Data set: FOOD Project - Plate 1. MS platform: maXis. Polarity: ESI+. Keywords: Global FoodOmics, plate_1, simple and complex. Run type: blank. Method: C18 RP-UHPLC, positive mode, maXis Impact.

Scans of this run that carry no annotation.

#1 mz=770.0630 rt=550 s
146.9821: 13; 184.0736: 100; 185.0767: 5; 597.4844: 7; 598.4891: 4; 625.5182: 6; 627.5352: 11; 721.4770: 9; 722.4791: 4; 758.5703: 11; 759.5724: 5

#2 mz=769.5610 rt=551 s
146.9815: 13; 184.0734: 100; 185.0763: 6; 575.5033: 5; 597.4855: 10; 625.5194: 7; 627.5356: 12; 721.4789: 9; 722.4798: 4; 758.5684: 10; 759.5717: 6

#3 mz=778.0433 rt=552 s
86.0963: 10; 146.9816: 100; 164.9921: 7; 184.0734: 97; 465.2370: 5; 575.5037: 38; 576.5071: 13; 597.4855: 80; 598.4896: 24; 599.4918: 4; 721.4780: 84; 722.4820: 28; 723.4839: 5

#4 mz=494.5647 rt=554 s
242.2856: 3; 494.5659: 100

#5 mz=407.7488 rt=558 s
86.0963: 62; 102.0924: 20; 124.9990: 72; 131.0000: 33; 157.0166: 24; 163.0155: 100; 169.0128: 26; 174.9905: 69; 181.0270: 36; 184.0730: 85; 189.0062: 64; 190.9994: 25; 225.0407: 20; 270.0154: 20

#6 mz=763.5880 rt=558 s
184.0733: 100; 185.0764: 26; 186.0776: 11; 760.5771: 11

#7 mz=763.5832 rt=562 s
184.0733: 100; 185.0765: 26; 186.0780: 11; 760.5769: 12

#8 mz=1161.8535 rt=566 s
146.9822: 11; 184.0732: 100; 597.4867: 9; 721.4784: 15; 722.4826: 5; 758.5703: 33; 759.5718: 17; 780.5519: 62; 781.5557: 26; 782.5556: 7; 784.5872: 16; 785.5873: 6; 806.5678: 21; 807.5671: 10

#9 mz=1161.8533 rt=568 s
146.9819: 8; 184.0735: 100; 185.0768: 6; 597.4834: 5; 721.4794: 10; 747.4952: 5; 758.5700: 31; 759.5733: 13; 780.5515: 43; 781.5572: 20; 784.5839: 12; 785.5899: 6; 806.5674: 19; 807.5692: 7

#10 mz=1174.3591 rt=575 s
146.9806: 11; 184.0732: 100; 597.4839: 7; 721.4774: 14; 747.4983: 10; 758.5712: 23; 759.5751: 10; 780.5519: 52; 781.5558: 25; 784.5839: 18; 806.5641: 30; 807.5706: 18; 808.5802: 10; 830.5707: 9

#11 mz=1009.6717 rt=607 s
133.0885: 7; 177.1115: 5; 311.2952: 100; 312.2950: 25; 349.1815: 4; 1007.1923: 5; 1007.6968: 5; 1009.6667: 75

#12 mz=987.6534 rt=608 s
133.0845: 6; 267.2650: 4; 311.2576: 6; 311.2951: 100; 312.2968: 30; 313.3006: 6; 985.1816: 5; 985.6900: 5; 987.6571: 80

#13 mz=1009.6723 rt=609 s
133.0874: 9; 177.1081: 5; 311.2932: 100; 312.2972: 31; 313.3026: 8; 1007.1775: 5; 1007.6990: 11; 1009.6685: 74

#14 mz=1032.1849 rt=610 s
133.0863: 6; 311.2940: 95; 312.2991: 27; 1032.1847: 100

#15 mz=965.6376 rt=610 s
133.0869: 7; 177.1141: 7; 311.2939: 100; 312.2976: 32; 963.1564: 4; 963.6719: 4; 965.6381: 73

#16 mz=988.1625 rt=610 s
89.0596: 6; 133.0843: 11; 311.2470: 7; 311.2946: 97; 312.3006: 22; 985.1750: 5; 985.6893: 4; 986.1829: 7; 988.1556: 100

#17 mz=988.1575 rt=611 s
133.0856: 8; 177.1105: 6; 311.2950: 100; 312.2960: 19; 313.3005: 4; 349.1787: 4; 985.6804: 9; 988.1550: 96

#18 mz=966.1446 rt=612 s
133.0867: 11; 311.2951: 100; 312.2972: 26; 313.3075: 5; 703.4945: 4; 748.5281: 6; 955.1619: 5; 966.1436: 99

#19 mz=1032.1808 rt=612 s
133.0845: 7; 311.2951: 74; 312.2978: 22; 1029.6938: 7; 1030.2102: 4; 1032.1814: 100

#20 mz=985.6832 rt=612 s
89.0583: 5; 133.0878: 8; 311.2942: 100; 312.2994: 25

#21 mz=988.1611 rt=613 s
133.0856: 5; 311.2934: 100; 312.2983: 22; 985.6768: 5; 986.1667: 5; 988.1550: 83

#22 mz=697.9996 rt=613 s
123.1139: 9; 283.2640: 100; 284.2649: 20; 311.2943: 96; 312.3008: 29

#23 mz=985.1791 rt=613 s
133.0856: 8; 311.2947: 100; 312.2983: 29; 985.1848: 4

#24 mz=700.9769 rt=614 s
283.2622: 57; 284.2689: 19; 306.2761: 4; 311.2942: 58; 312.2945: 6; 700.9750: 100

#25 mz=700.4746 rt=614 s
283.2623: 47; 284.2687: 4; 311.2950: 47; 312.2972: 11; 700.4745: 100

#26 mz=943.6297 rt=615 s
133.0848: 10; 311.2944: 100; 312.2986: 27; 313.3007: 5; 943.6284: 87

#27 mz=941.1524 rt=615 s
133.0859: 7; 177.1109: 5; 311.2943: 100; 312.2979: 22

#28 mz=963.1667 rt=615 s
133.0841: 8; 311.2939: 100; 312.2984: 18; 963.1608: 4

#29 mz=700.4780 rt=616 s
184.0689: 4; 283.2640: 34; 284.2675: 4; 311.2936: 32; 312.2975: 10; 700.4774: 100

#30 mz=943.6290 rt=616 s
89.0586: 4; 133.0844: 5; 177.1094: 4; 311.2949: 97; 312.2983: 23; 943.6295: 100

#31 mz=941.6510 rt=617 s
133.0859: 7; 311.2951: 100; 312.2992: 20

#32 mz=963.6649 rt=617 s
89.0594: 4; 133.0856: 6; 311.2953: 100; 312.2990: 24

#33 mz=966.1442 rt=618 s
133.0871: 6; 311.2954: 87; 312.2983: 23; 313.3033: 4; 963.1616: 4; 963.6639: 5; 964.1594: 4; 966.1447: 100

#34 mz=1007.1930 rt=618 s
133.0851: 9; 177.1119: 5; 311.2368: 5; 311.2943: 100; 312.2976: 25; 313.2992: 9; 481.2639: 5; 569.3193: 4

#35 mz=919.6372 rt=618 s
133.0870: 8; 177.1117: 4; 311.2954: 100; 312.2992: 27; 313.3021: 4; 919.6356: 4

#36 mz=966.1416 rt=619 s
95.0844: 3; 133.0867: 5; 311.2950: 80; 312.2980: 23; 615.4445: 3; 966.1436: 100

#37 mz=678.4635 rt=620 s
283.2623: 20; 284.2671: 5; 311.2923: 20; 391.1953: 5; 678.4627: 100

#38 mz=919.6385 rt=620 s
133.0872: 9; 311.2951: 100; 312.2987: 23

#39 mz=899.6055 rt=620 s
177.1104: 4; 267.2676: 5; 311.2949: 97; 312.2987: 23; 313.3043: 6; 899.6029: 100

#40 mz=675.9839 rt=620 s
283.2654: 96; 284.2685: 26; 311.2938: 100; 312.2989: 24

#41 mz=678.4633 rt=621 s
283.2631: 39; 284.2645: 7; 311.2953: 26; 312.2947: 10; 678.4626: 100

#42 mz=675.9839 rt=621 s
85.1016: 9; 283.2635: 100; 284.2661: 19; 311.2939: 99; 312.2975: 19; 313.3056: 12

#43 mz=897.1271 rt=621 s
133.0857: 8; 311.2481: 6; 311.2946: 100; 312.2998: 23; 313.3043: 5

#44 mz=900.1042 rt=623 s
133.0863: 4; 311.2943: 90; 312.2996: 32; 897.6254: 4; 900.1033: 100

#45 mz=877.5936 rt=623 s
109.1018: 6; 311.2957: 100; 312.2977: 26; 313.3007: 5; 877.5882: 95

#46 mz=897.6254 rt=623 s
133.0860: 5; 267.2713: 4; 311.2952: 100; 312.2993: 23

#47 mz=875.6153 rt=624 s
311.2957: 100; 312.3005: 18

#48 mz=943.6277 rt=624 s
89.0584: 4; 133.0857: 6; 311.2947: 95; 312.2979: 20; 313.3012: 4; 941.1519: 4; 943.6274: 100

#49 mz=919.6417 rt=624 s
311.2947: 100; 312.2985: 23

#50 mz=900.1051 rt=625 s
311.2943: 87; 312.2994: 20; 900.1032: 100

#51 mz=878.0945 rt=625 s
311.2945: 100; 312.2955: 13; 878.0863: 97

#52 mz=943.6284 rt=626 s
133.0858: 4; 311.2954: 75; 312.2989: 18; 313.2997: 3; 941.6461: 5; 943.6290: 100

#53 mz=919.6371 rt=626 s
311.2948: 100; 312.2975: 19

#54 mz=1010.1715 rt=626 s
133.0850: 6; 311.2956: 69; 312.2960: 8; 313.3048: 4; 314.3087: 3; 571.4219: 3; 1007.6946: 6; 1010.1716: 100

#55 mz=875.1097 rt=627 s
89.0600: 4; 133.0846: 6; 311.2945: 100; 312.2996: 22

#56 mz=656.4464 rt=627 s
283.2625: 9; 284.2642: 7; 311.2962: 11; 656.4473: 100

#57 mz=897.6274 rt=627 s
133.0853: 9; 311.2944: 100; 312.2983: 25

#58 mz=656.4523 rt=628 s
283.2629: 14; 284.2726: 4; 311.2941: 13; 312.3010: 4; 656.4510: 100

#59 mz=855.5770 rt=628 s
311.2953: 89; 312.2953: 23; 855.5764: 100

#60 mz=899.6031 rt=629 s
311.2946: 72; 312.2971: 18; 899.6038: 100
